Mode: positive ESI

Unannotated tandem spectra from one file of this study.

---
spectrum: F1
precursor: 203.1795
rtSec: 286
peaks:
- [203.179, 999]

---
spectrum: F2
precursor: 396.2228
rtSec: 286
peaks:
- [396.223, 999]

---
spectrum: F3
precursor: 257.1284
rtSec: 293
peaks:
- [257.129, 999]

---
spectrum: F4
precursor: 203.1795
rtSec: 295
peaks:
- [203.179, 999]

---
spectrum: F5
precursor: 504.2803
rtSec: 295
peaks:
- [504.280, 999]

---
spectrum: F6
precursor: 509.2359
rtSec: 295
peaks:
- [509.236, 999]

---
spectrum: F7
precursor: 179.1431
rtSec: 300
peaks:
- [175.148, 8]
- [179.143, 999]

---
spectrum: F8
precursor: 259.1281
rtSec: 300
peaks:
- [259.128, 999]

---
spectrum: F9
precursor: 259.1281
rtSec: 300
peaks:
- [96.941, 73]
- [96.947, 63]
- [124.131, 30]
- [259.128, 999]

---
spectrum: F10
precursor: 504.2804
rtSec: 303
peaks:
- [504.281, 999]

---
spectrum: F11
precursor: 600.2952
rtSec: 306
peaks:
- [600.295, 999]

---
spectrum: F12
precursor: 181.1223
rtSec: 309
peaks:
- [178.123, 8]
- [181.122, 999]
